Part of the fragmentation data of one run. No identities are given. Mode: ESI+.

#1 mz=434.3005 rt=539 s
95.0867; 10 / 108.0455; 5 / 109.1030; 8 / 123.1174; 8 / 136.0406; 100 / 137.0434; 7 / 141.1290; 14 / 154.0515; 37 / 169.1599; 5 / 245.2292; 6 / 253.2525; 6 / 263.2349; 5 / 276.1625; 8 / 416.2818; 10

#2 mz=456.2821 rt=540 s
101.0749; 5 / 109.1038; 6 / 123.1034; 8 / 149.0960; 8 / 149.1400; 5 / 154.9438; 5 / 165.0815; 7 / 237.0143; 5 / 292.2544; 5 / 321.2386; 5 / 356.2991; 5 / 438.2627; 100 / 439.2614; 37

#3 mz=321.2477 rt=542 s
91.0560; 35 / 93.0711; 37 / 95.0512; 41 / 105.0701; 42 / 113.0606; 100 / 119.0862; 31 / 121.1017; 35 / 131.0861; 38 / 133.1035; 38 / 135.1165; 28 / 143.0859; 31 / 145.1028; 44 / 147.1173; 30 / 159.1175; 40

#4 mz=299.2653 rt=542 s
81.0704; 30 / 91.0559; 28 / 95.0863; 66 / 105.0717; 35 / 107.0869; 41 / 109.1021; 100 / 119.0852; 21 / 121.1016; 29 / 123.1167; 44 / 133.1015; 35 / 141.1284; 61 / 147.1189; 29 / 175.1494; 21 / 245.2285; 21

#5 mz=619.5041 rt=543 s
321.2401; 100 / 322.2435; 20 / 323.2463; 2 / 393.9717; 1 / 455.9875; 1 / 475.9934; 1 / 477.9903; 3 / 540.0059; 7 / 558.0168; 2

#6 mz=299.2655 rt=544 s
79.0542; 21 / 81.0706; 32 / 91.0551; 26 / 93.0714; 22 / 95.0866; 100 / 105.0715; 32 / 107.0857; 56 / 109.1021; 84 / 119.0871; 31 / 123.1185; 94 / 133.1021; 38 / 141.1291; 62 / 147.1187; 31 / 245.2272; 22

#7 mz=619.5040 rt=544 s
321.2401; 100 / 322.2433; 20 / 323.2463; 2 / 477.9879; 2 / 540.0057; 4 / 558.0171; 1

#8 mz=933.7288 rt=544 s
337.2044; 4 / 355.2152; 28 / 356.2195; 6 / 357.2212; 1 / 373.2259; 15 / 374.2285; 3 / 378.2299; 1 / 635.4540; 100 / 636.4576; 39 / 637.4613; 8 / 638.4602; 1

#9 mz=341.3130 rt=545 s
91.0547; 42 / 93.0701; 58 / 95.0864; 97 / 105.0704; 47 / 107.0865; 69 / 109.1024; 64 / 119.0871; 34 / 121.1023; 100 / 123.1173; 23 / 133.1026; 45 / 135.1184; 59 / 147.1169; 31 / 161.1342; 26 / 337.2035; 22

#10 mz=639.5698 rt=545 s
95.0861; 10 / 109.1023; 13 / 121.1024; 12 / 123.1181; 14 / 135.1175; 12 / 141.1285; 36 / 245.2275; 21 / 253.2535; 28 / 263.2375; 23 / 281.2476; 25 / 287.2733; 12 / 299.2586; 100 / 300.2618; 19 / 323.2946; 17

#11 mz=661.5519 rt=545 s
321.2400; 100 / 322.2434; 17 / 323.2466; 2 / 355.2181; 1 / 363.2866; 15 / 364.2892; 4

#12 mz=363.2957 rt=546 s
95.0841; 34 / 98.9765; 78 / 160.1218; 43 / 169.1288; 100 / 171.1230; 37 / 172.1147; 29 / 178.1291; 54 / 187.1335; 27 / 199.1429; 27 / 321.2253; 39 / 322.2144; 72 / 323.1956; 31 / 346.3279; 32 / 361.2463; 33

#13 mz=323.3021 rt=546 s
91.0553; 52 / 93.0704; 64 / 95.0861; 100 / 105.0706; 65 / 107.0867; 63 / 109.1024; 87 / 119.0871; 34 / 121.1020; 96 / 123.1172; 19 / 133.1020; 33 / 135.1176; 67 / 147.1170; 28 / 149.1354; 19 / 161.1343; 26

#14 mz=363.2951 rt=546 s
93.0656; 26 / 98.9773; 49 / 116.9856; 24 / 121.1058; 33 / 160.1213; 34 / 178.1309; 44 / 179.1281; 21 / 181.1313; 49 / 190.1273; 36 / 245.1218; 20 / 321.2075; 95 / 322.2130; 100 / 325.2054; 48 / 340.2261; 39

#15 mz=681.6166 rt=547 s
95.0866; 27 / 109.1020; 29 / 121.1019; 45 / 133.1023; 22 / 135.1178; 49 / 147.1178; 20 / 149.1336; 27 / 161.1335; 22 / 175.1493; 25 / 191.1803; 21 / 205.1958; 20 / 287.2742; 63 / 305.2841; 44 / 323.2945; 100

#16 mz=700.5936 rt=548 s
190.1308; 5 / 199.1375; 4 / 321.2097; 1 / 360.2790; 16 / 360.7806; 7 / 361.2802; 2 / 363.2868; 100 / 364.2896; 10 / 379.2493; 1

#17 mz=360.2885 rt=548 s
98.9759; 33 / 107.0867; 16 / 160.1250; 16 / 169.1272; 34 / 170.1119; 12 / 172.1196; 15 / 175.1289; 11 / 178.1334; 19 / 181.1297; 15 / 187.1365; 11 / 190.1319; 44 / 303.1952; 14 / 321.2095; 100 / 339.2173; 13

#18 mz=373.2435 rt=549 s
95.0526; 25 / 95.0882; 37 / 113.0602; 100 / 120.0825; 25 / 121.1056; 24 / 178.1278; 20 / 192.9290; 19 / 219.0629; 20 / 247.9362; 27 / 268.2629; 21 / 291.2253; 51 / 338.2956; 19 / 355.9532; 20 / 356.3295; 27

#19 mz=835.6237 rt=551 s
184.0746; 2 / 321.2753; 8 / 322.2862; 2 / 355.2095; 2 / 373.2343; 43 / 374.2370; 11 / 375.2388; 3 / 483.3396; 4 / 484.2731; 2 / 484.3520; 58 / 485.2427; 3 / 485.3588; 100 / 486.3619; 30 / 487.3528; 4

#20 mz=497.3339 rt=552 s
93.0728; 3 / 98.9612; 3 / 98.9853; 41 / 121.1017; 3 / 155.0121; 100 / 156.0197; 4 / 173.0164; 4 / 229.0551; 8 / 275.1678; 2 / 333.1791; 3 / 354.7925; 2 / 355.2197; 10 / 451.2556; 2 / 473.1344; 4

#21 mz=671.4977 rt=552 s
125.0228; 5 / 163.0377; 2 / 231.0826; 2 / 291.2280; 2 / 315.0988; 2 / 321.2374; 15 / 322.2492; 2 / 355.2146; 3 / 373.2340; 100 / 374.2379; 30 / 375.2378; 3 / 377.2619; 3 / 463.2805; 2 / 615.3311; 3

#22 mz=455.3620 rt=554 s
109.1015; 99 / 111.0849; 69 / 135.1181; 67 / 149.1001; 76 / 159.1216; 69 / 177.1648; 100 / 187.1439; 85 / 189.1678; 72 / 190.1723; 69 / 217.1583; 67 / 219.1764; 68 / 235.1662; 80 / 301.2173; 87 / 427.3558; 68

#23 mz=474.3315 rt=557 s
104.0512; 1 / 132.0459; 4 / 134.0613; 7 / 135.0323; 1 / 153.0437; 6 / 160.0410; 13 / 161.0434; 2 / 178.0511; 57 / 179.0546; 7 / 196.0615; 100 / 197.0648; 10

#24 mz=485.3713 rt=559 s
147.1248; 5 / 187.0748; 5 / 295.1240; 4 / 316.3018; 5 / 317.2969; 6 / 321.2780; 100 / 322.2805; 35 / 323.2832; 3 / 323.3098; 3 / 482.3207; 4

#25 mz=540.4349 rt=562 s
102.0933; 16 / 123.1188; 11 / 128.1088; 4 / 184.0715; 14 / 283.2651; 39 / 284.2628; 8 / 300.2867; 5 / 311.2971; 4 / 340.2728; 5 / 340.3221; 100 / 341.3240; 20 / 366.3462; 8 / 422.3985; 5 / 538.3815; 4

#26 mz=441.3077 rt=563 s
105.0715; 44 / 109.0993; 55 / 134.9995; 100 / 149.1007; 58 / 161.1349; 59 / 165.0904; 76 / 167.0965; 52 / 187.1463; 67 / 245.0546; 42 / 245.1514; 40 / 246.0557; 40 / 295.1930; 39 / 333.2204; 41 / 335.1937; 59

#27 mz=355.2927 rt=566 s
91.0555; 39 / 93.0716; 56 / 95.0863; 100 / 105.0712; 41 / 107.0864; 70 / 109.1011; 54 / 119.0881; 50 / 121.1012; 48 / 133.1026; 56 / 135.1185; 64 / 147.1170; 42 / 149.1338; 23 / 161.1349; 19 / 175.1511; 32

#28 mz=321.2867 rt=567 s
81.0711; 21 / 91.0551; 41 / 93.0700; 42 / 95.0526; 21 / 95.0863; 100 / 105.0713; 62 / 107.0866; 46 / 109.1020; 46 / 113.0601; 20 / 119.0851; 39 / 121.1026; 34 / 131.0863; 38 / 135.1182; 21 / 145.1020; 20

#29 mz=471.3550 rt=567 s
100.0739; 4 / 171.1523; 7 / 173.0584; 10 / 178.0524; 9 / 194.0456; 4 / 196.0588; 11 / 213.0900; 8 / 214.0956; 5 / 252.1202; 4 / 321.2750; 100 / 322.2796; 17 / 356.3269; 14 / 357.3359; 5 / 469.3364; 6

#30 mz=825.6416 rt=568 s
321.2726; 4 / 361.2670; 2 / 376.3170; 19 / 377.2679; 7 / 377.3188; 6 / 431.3527; 2 / 469.3241; 3 / 470.3357; 7 / 471.3437; 100 / 472.2813; 1 / 472.3466; 28 / 473.3461; 5 / 485.3486; 2 / 488.3420; 1

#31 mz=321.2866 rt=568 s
81.0704; 26 / 91.0558; 44 / 93.0709; 41 / 95.0863; 100 / 105.0710; 58 / 107.0867; 30 / 109.1021; 45 / 113.0607; 28 / 119.0858; 37 / 121.1024; 27 / 131.0861; 21 / 133.1021; 25 / 145.1024; 21 / 147.1168; 19

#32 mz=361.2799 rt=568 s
95.0862; 35 / 98.9755; 100 / 102.9669; 19 / 107.0880; 22 / 116.9862; 37 / 120.9821; 15 / 134.9754; 13 / 134.9985; 29 / 135.1165; 23 / 153.0099; 20 / 177.1238; 19 / 189.1295; 14 / 198.1307; 22 / 335.2225; 18

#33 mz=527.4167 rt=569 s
95.0872; 4 / 98.9773; 17 / 116.9870; 10 / 134.9980; 7 / 189.1228; 98 / 198.1289; 100 / 207.1341; 4 / 321.2809; 9 / 335.2241; 9 / 358.2628; 57 / 358.7642; 24 / 359.2633; 6 / 377.2358; 42 / 378.2366; 11

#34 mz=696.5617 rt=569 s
189.1230; 14 / 198.1286; 31 / 199.1310; 1 / 207.1342; 2 / 321.2792; 1 / 358.2629; 99 / 358.7645; 46 / 359.2660; 12 / 359.7676; 2 / 360.2602; 2 / 361.2707; 100 / 362.2742; 10 / 377.2356; 7 / 378.2402; 2

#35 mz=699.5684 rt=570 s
189.1228; 7 / 198.1287; 13 / 358.2632; 32 / 358.7648; 19 / 359.2667; 6 / 359.7670; 1 / 360.2606; 1 / 361.2708; 100 / 362.2744; 22 / 363.2761; 3 / 377.2368; 3

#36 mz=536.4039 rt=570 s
95.0863; 26 / 98.9771; 21 / 121.1044; 21 / 189.1229; 100 / 191.0216; 20 / 198.1281; 57 / 245.0307; 20 / 263.2377; 24 / 297.0998; 23 / 321.2793; 53 / 377.2316; 50 / 393.2081; 54 / 395.2119; 42 / 397.2004; 25

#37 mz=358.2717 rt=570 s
95.0861; 18 / 98.9756; 100 / 107.0887; 19 / 109.1030; 20 / 116.9873; 43 / 121.1023; 12 / 134.9968; 27 / 149.1291; 11 / 163.1498; 11 / 189.1237; 42 / 198.1285; 33 / 246.2319; 10 / 321.2781; 10 / 335.2240; 11

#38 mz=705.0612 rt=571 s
189.1233; 26 / 198.1288; 41 / 321.2787; 15 / 358.2625; 100 / 358.7653; 38 / 359.2678; 14 / 361.2703; 13 / 362.2750; 15 / 363.2780; 8 / 366.2581; 8 / 367.2812; 26 / 377.2355; 17 / 393.2068; 19 / 395.2079; 17

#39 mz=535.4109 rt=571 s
95.0866; 25 / 98.9755; 28 / 109.1022; 23 / 121.1033; 23 / 134.9984; 21 / 149.0151; 21 / 189.1223; 86 / 198.1288; 100 / 263.2409; 21 / 321.2798; 33 / 335.2264; 31 / 358.2651; 39 / 377.2352; 61 / 393.2055; 24

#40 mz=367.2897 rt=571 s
81.0702; 17 / 91.0557; 16 / 98.9752; 47 / 131.0024; 59 / 134.9965; 22 / 143.0009; 26 / 149.0145; 100 / 161.0089; 27 / 167.0249; 47 / 171.0329; 22 / 189.1220; 49 / 198.1307; 37 / 319.1994; 29 / 337.2034; 34

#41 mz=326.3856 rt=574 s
135.1201; 7 / 155.0874; 6 / 184.2122; 7 / 186.2206; 100 / 233.8972; 5

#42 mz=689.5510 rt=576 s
162.1401; 2 / 184.0792; 3 / 203.1468; 3 / 282.2835; 3 / 332.2531; 3 / 333.2374; 3 / 335.1273; 3 / 335.1861; 3 / 335.2550; 48 / 336.2587; 3 / 337.1038; 4 / 375.2398; 3 / 377.2652; 100 / 378.2670; 16

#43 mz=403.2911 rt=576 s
115.9649; 13 / 123.0814; 6 / 133.9749; 7 / 149.9905; 5 / 151.0769; 100 / 174.0857; 5 / 188.1112; 5 / 191.1090; 18 / 202.1308; 6 / 228.1418; 6 / 247.9322; 5 / 373.1930; 6 / 386.2879; 5 / 387.2117; 6

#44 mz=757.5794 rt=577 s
165.0938; 13 / 184.0735; 63 / 245.0570; 11 / 357.2822; 56 / 358.2806; 18 / 375.2581; 8 / 377.2638; 94 / 378.2715; 28 / 383.1463; 7 / 400.2559; 7 / 401.2679; 18 / 403.2830; 100 / 404.2387; 8 / 404.2833; 24

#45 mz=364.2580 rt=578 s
91.0558; 4 / 108.0460; 5 / 109.0501; 9 / 110.0593; 8 / 121.1003; 4 / 133.1013; 6 / 136.0408; 100 / 137.0438; 5 / 153.0436; 5 / 154.0486; 9 / 211.2040; 6 / 234.1106; 5 / 245.2272; 5 / 346.2373; 16

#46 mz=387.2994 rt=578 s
121.0630; 6 / 151.0761; 43 / 161.0972; 8 / 163.1114; 9 / 173.0926; 9 / 175.1119; 8 / 176.0817; 10 / 177.0917; 21 / 189.1292; 10 / 191.1076; 100 / 192.1121; 15 / 205.1216; 43 / 329.2010; 11 / 387.2958; 6

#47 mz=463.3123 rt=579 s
137.0993; 6 / 149.1005; 6 / 151.0756; 6 / 164.0833; 6 / 165.0615; 4 / 165.0911; 100 / 166.0949; 10 / 191.1080; 4 / 203.0227; 5 / 205.0157; 5 / 205.1204; 5 / 309.1300; 4 / 403.2800; 11 / 404.2831; 5

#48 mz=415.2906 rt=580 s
109.1015; 7 / 121.1052; 6 / 136.0413; 12 / 137.0540; 6 / 137.0927; 9 / 149.1317; 10 / 151.0781; 9 / 159.1199; 6 / 163.1164; 6 / 165.0926; 100 / 177.0917; 12 / 181.0554; 6 / 191.1119; 7 / 205.1276; 6

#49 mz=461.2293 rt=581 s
109.1028; 13 / 122.0756; 7 / 137.0924; 7 / 149.1393; 5 / 164.0849; 18 / 165.0919; 100 / 166.0960; 16 / 191.1056; 5 / 192.1049; 5 / 193.0554; 6 / 203.1048; 8 / 205.1217; 10 / 401.2966; 5 / 426.3463; 8

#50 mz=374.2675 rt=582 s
91.0565; 5 / 95.0860; 12 / 131.0019; 16 / 133.1052; 6 / 135.1186; 4 / 149.0127; 22 / 167.0257; 15 / 263.2372; 4 / 319.1971; 25 / 337.2055; 100 / 338.2076; 18 / 339.2122; 4 / 355.2153; 9 / 360.2228; 5

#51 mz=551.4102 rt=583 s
95.0872; 7 / 131.0032; 14 / 149.0122; 21 / 167.0240; 18 / 197.1206; 21 / 206.1253; 7 / 263.2385; 13 / 319.1963; 17 / 337.2051; 100 / 337.2745; 16 / 338.2090; 19 / 355.2142; 8 / 374.2585; 20 / 393.2325; 9

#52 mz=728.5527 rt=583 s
149.0131; 4 / 197.1209; 15 / 206.1261; 7 / 243.1432; 8 / 263.2378; 4 / 319.1935; 5 / 337.2050; 21 / 337.2737; 4 / 374.2580; 70 / 374.7594; 34 / 375.2559; 15 / 377.2657; 100 / 378.2697; 9 / 393.2302; 5

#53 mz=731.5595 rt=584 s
197.1209; 5 / 243.1441; 2 / 263.2378; 2 / 337.2048; 7 / 337.2716; 2 / 338.2080; 1 / 374.2582; 19 / 374.7596; 11 / 375.2562; 6 / 376.2552; 2 / 377.2654; 100 / 378.2690; 22 / 379.2736; 3 / 393.2297; 2

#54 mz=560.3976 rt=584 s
109.1010; 18 / 133.1028; 19 / 149.1324; 17 / 231.0193; 15 / 243.0183; 27 / 245.2225; 17 / 257.0339; 21 / 259.0272; 15 / 263.2361; 44 / 264.2371; 16 / 333.1624; 16 / 335.1691; 100 / 337.2712; 22 / 411.1985; 32

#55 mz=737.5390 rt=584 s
175.1492; 15 / 243.0137; 15 / 245.2272; 42 / 257.0348; 19 / 263.2372; 100 / 264.2437; 18 / 313.0905; 17 / 335.1667; 78 / 336.1707; 14 / 337.2722; 28 / 409.1972; 35 / 411.2011; 53 / 412.2042; 27 / 413.2000; 27

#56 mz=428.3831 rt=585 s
85.0284; 100 / 139.1187; 10 / 144.1004; 22 / 151.0762; 46 / 165.0908; 24 / 177.1028; 9 / 187.1171; 8 / 191.1050; 21 / 205.1245; 13 / 311.2952; 34 / 312.2896; 17 / 319.1940; 11 / 337.2042; 31 / 369.3114; 18

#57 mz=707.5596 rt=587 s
137.0567; 2 / 184.0748; 3 / 331.1912; 2 / 353.1229; 2 / 353.1675; 2 / 353.2649; 30 / 354.2654; 4 / 357.2341; 2 / 375.2509; 100 / 376.2549; 28 / 377.2648; 41 / 378.2736; 5 / 379.2728; 3 / 622.0202; 2

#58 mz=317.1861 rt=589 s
81.0745; 27 / 93.0711; 32 / 95.0871; 100 / 109.1021; 51 / 123.1159; 25 / 128.9884; 32 / 189.0464; 28 / 229.1111; 26 / 245.1075; 67 / 246.1081; 26 / 279.1241; 30 / 281.1258; 26 / 297.2090; 39 / 315.2184; 69

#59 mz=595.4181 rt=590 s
109.1018; 4 / 165.0916; 6 / 241.1106; 4 / 279.1233; 4 / 317.1281; 4 / 317.1796; 100 / 318.1801; 22 / 319.1837; 3 / 335.1326; 4 / 335.1894; 99 / 336.1920; 19 / 358.2053; 5 / 539.3923; 4 / 593.3745; 3

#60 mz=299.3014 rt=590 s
81.0651; 11 / 83.0820; 5 / 93.0676; 9 / 95.0863; 100 / 96.0890; 18 / 97.1043; 10 / 105.0708; 6 / 109.1003; 64 / 110.1028; 7 / 111.1209; 8 / 123.1163; 8 / 228.8943; 7 / 233.0777; 6 / 261.1117; 6

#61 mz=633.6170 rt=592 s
95.0861; 80 / 97.1021; 36 / 109.1017; 100 / 110.1054; 12 / 111.1172; 42 / 123.1174; 80 / 137.1326; 43 / 151.1499; 19 / 207.2116; 11 / 263.2739; 56 / 281.2854; 62 / 282.2888; 13 / 299.2943; 47 / 300.2980; 11

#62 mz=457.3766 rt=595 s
107.0890; 10 / 121.1012; 9 / 133.1019; 9 / 135.1182; 13 / 147.1171; 9 / 161.1353; 11 / 163.1508; 11 / 175.1480; 11 / 189.1645; 40 / 191.1802; 69 / 203.1809; 100 / 204.1824; 14 / 205.1968; 8 / 249.1836; 14

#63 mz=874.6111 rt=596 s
126.0247; 3 / 177.1257; 3 / 208.0651; 4 / 229.1636; 3 / 288.1286; 3 / 335.1917; 4 / 339.2672; 11 / 354.1805; 3 / 357.2782; 10 / 358.2848; 3 / 464.2828; 100 / 465.2855; 26 / 466.2799; 7 / 820.5497; 4

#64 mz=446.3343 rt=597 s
111.0854; 6 / 119.0485; 7 / 123.0465; 12 / 123.1215; 6 / 135.1165; 9 / 136.0768; 100 / 137.0797; 22 / 147.0479; 13 / 149.0937; 8 / 165.0565; 55 / 165.0899; 11 / 177.0546; 7 / 182.0815; 67 / 301.1800; 6

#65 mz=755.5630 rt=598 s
184.0734; 14 / 374.3018; 26 / 375.2498; 100 / 375.3099; 6 / 376.2541; 28 / 377.2551; 3 / 399.2518; 14 / 400.2530; 10 / 401.2653; 14 / 402.2674; 6 / 403.2823; 59 / 404.2833; 21 / 405.2927; 3 / 753.5017; 3

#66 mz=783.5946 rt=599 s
184.0735; 6 / 343.2599; 3 / 375.2568; 2 / 399.2471; 1 / 401.2661; 10 / 402.2711; 4 / 403.2810; 100 / 404.2840; 26 / 405.2858; 4 / 433.2568; 2

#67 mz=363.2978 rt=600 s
91.0550; 51 / 105.0707; 80 / 119.0861; 80 / 131.0868; 54 / 133.1022; 81 / 135.1156; 66 / 145.1017; 77 / 147.1178; 58 / 159.1187; 65 / 161.1337; 49 / 173.1339; 68 / 187.1481; 66 / 189.1649; 48 / 285.2586; 100

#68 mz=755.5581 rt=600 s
184.0736; 8 / 301.2161; 3 / 315.2282; 3 / 374.2495; 1 / 374.3016; 20 / 375.2505; 100 / 375.3096; 9 / 376.2528; 20 / 377.2564; 5 / 378.2539; 1 / 401.2673; 3 / 403.2793; 44 / 404.2836; 13 / 405.2831; 3

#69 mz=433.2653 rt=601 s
93.0710; 15 / 105.0686; 13 / 135.1166; 15 / 147.1173; 16 / 151.0752; 28 / 152.0794; 27 / 165.0913; 22 / 191.1102; 17 / 205.0329; 18 / 313.2132; 13 / 373.2347; 100 / 374.2359; 48 / 431.2460; 21 / 431.3289; 12

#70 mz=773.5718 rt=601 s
95.0863; 1 / 184.0732; 2 / 333.2375; 3 / 343.2607; 5 / 344.2663; 1 / 393.2600; 100 / 394.2630; 23 / 395.2674; 3 / 401.2640; 9 / 402.2704; 2 / 403.2810; 92 / 404.2845; 27 / 405.2902; 4 / 433.2510; 1

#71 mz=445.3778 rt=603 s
109.1025; 2 / 137.0980; 6 / 149.0971; 3 / 151.0766; 1 / 165.0923; 100 / 166.0964; 12 / 177.0922; 5 / 189.0924; 4 / 191.1078; 2 / 203.1083; 17 / 204.1120; 2 / 205.1228; 2 / 217.1228; 2 / 231.1406; 2

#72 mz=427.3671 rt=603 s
149.0955; 7 / 165.0923; 100 / 166.0990; 8 / 177.0948; 10 / 189.0910; 26 / 190.0940; 5 / 191.1047; 6 / 203.1082; 67 / 204.1121; 13 / 205.1219; 9 / 231.1414; 9 / 245.1556; 6 / 349.2077; 5 / 410.3035; 9

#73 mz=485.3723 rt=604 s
93.0484; 34 / 107.0735; 36 / 114.0902; 56 / 165.0966; 49 / 166.0979; 38 / 182.1290; 46 / 187.0444; 38 / 195.0805; 37 / 206.9904; 40 / 211.0691; 44 / 291.9907; 37 / 356.3296; 100

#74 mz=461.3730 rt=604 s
135.0803; 13 / 137.0986; 12 / 149.0976; 17 / 165.0934; 100 / 166.1012; 21 / 178.1003; 17 / 203.1074; 86 / 204.1132; 12 / 223.0665; 27 / 225.0445; 32 / 229.1185; 20 / 231.1317; 12 / 299.0636; 56 / 444.3638; 15

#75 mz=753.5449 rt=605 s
125.0203; 5 / 374.2998; 1 / 375.2495; 85 / 376.2523; 19 / 377.2568; 2 / 401.2653; 100 / 402.2694; 28 / 403.2766; 5 / 404.2684; 1

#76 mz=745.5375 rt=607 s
125.0210; 4 / 293.2459; 1 / 333.2398; 3 / 375.2498; 100 / 376.2531; 23 / 377.2564; 3 / 393.2606; 89 / 394.2642; 20 / 395.2664; 3

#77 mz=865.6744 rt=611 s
110.1040; 2 / 227.1056; 7 / 321.2776; 9 / 379.2796; 2 / 401.2638; 2 / 403.2229; 3 / 403.2813; 33 / 404.2840; 11 / 405.2859; 2 / 483.3421; 17 / 484.3493; 23 / 485.3582; 100 / 486.3605; 32 / 487.3648; 5

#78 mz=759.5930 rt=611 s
137.0549; 2 / 184.0736; 38 / 185.0848; 3 / 375.2519; 2 / 376.2495; 2 / 377.2672; 4 / 379.1770; 5 / 379.2795; 26 / 380.2862; 6 / 401.2642; 4 / 403.2107; 2 / 403.2819; 100 / 404.2832; 29 / 405.2917; 7

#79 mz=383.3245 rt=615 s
91.0549; 33 / 93.0709; 83 / 95.0855; 100 / 105.0716; 36 / 107.0869; 79 / 109.1015; 50 / 119.0853; 40 / 121.1021; 89 / 133.1025; 52 / 135.1174; 73 / 147.1188; 41 / 161.1346; 28 / 175.1495; 26 / 323.2260; 27

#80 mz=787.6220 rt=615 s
184.0744; 4 / 401.2666; 15 / 402.2684; 17 / 403.2755; 5 / 405.2966; 100 / 406.2994; 27 / 407.3068; 3 / 433.2923; 2

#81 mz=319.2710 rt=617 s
91.0553; 62 / 93.0680; 52 / 95.0510; 43 / 95.0861; 84 / 105.0701; 100 / 107.0867; 35 / 109.1033; 35 / 119.0860; 52 / 121.1011; 54 / 131.0876; 65 / 133.1018; 50 / 135.1151; 48 / 145.1028; 44 / 159.1178; 33

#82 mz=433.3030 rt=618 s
125.0197; 21 / 133.1098; 21 / 145.1075; 21 / 151.0778; 100 / 153.9908; 26 / 169.0144; 26 / 172.0235; 21 / 185.0131; 20 / 187.0274; 39 / 190.9893; 28 / 201.1625; 23 / 212.0255; 30 / 311.2102; 21 / 333.1784; 21

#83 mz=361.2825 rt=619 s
91.0553; 13 / 95.0499; 100 / 95.0856; 21 / 105.0706; 16 / 107.0508; 30 / 109.1008; 13 / 119.0862; 12 / 121.0649; 13 / 121.1026; 12 / 131.0858; 23 / 133.1016; 12 / 135.0810; 18 / 145.1017; 13 / 171.1189; 12

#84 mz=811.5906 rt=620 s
184.0731; 7 / 301.2600; 2 / 401.2649; 27 / 402.2710; 5 / 431.3099; 2 / 433.2912; 100 / 434.2405; 1 / 434.2945; 29 / 435.2607; 1 / 435.2948; 4

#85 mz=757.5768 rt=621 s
184.0736; 5 / 379.2812; 20 / 380.2867; 5 / 381.2883; 1 / 401.2657; 100 / 402.2690; 24 / 403.2758; 5

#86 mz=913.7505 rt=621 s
163.1455; 12 / 191.1799; 100 / 192.1799; 11 / 203.1801; 52 / 205.1954; 25 / 217.1957; 13 / 249.1847; 47 / 250.1906; 8 / 393.3533; 16 / 411.3590; 72 / 412.3651; 24 / 439.3555; 72 / 440.3654; 22 / 457.3659; 9

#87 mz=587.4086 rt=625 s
113.0604; 45 / 209.1200; 75 / 218.1268; 66 / 219.0180; 23 / 301.2498; 28 / 333.1701; 31 / 357.2078; 28 / 375.2203; 100 / 376.2216; 21 / 398.2577; 35 / 398.7548; 23 / 399.2196; 35 / 417.2296; 30 / 558.0128; 23

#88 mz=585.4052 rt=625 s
113.0599; 42 / 209.1198; 100 / 218.1258; 75 / 301.2512; 29 / 333.1736; 16 / 333.2135; 23 / 357.2061; 23 / 361.2027; 16 / 375.2202; 89 / 376.2223; 19 / 398.2554; 39 / 399.2175; 23 / 417.2303; 27 / 558.0169; 28

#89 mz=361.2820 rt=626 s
93.0703; 11 / 95.0497; 100 / 95.0854; 16 / 105.0714; 16 / 107.0500; 24 / 107.0874; 11 / 109.1013; 10 / 119.0855; 9 / 129.0699; 10 / 131.0864; 17 / 135.1187; 9 / 145.1008; 12 / 171.1180; 13 / 173.1323; 11

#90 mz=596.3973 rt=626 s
113.0606; 41 / 183.0325; 19 / 187.0268; 19 / 205.1606; 18 / 235.0648; 25 / 301.2526; 100 / 302.2537; 27 / 319.2614; 22 / 333.1717; 77 / 334.1781; 23 / 335.1687; 32 / 349.1821; 18 / 373.1812; 36 / 435.2019; 36

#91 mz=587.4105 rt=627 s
113.0613; 13 / 188.1161; 11 / 209.1206; 100 / 218.1259; 76 / 219.0194; 16 / 333.2126; 11 / 357.2092; 20 / 361.2031; 8 / 375.2194; 70 / 376.2215; 16 / 398.2579; 34 / 398.7587; 12 / 399.2190; 23 / 417.2308; 20

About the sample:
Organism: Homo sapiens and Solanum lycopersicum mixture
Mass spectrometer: maXis
This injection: extract: 70/30 methanol/water, SPE Oasis HLB; material: mixture of human serum (NIST SRM 1950), human fecal extracts and tomato seedling extract; serum percent: 50
Data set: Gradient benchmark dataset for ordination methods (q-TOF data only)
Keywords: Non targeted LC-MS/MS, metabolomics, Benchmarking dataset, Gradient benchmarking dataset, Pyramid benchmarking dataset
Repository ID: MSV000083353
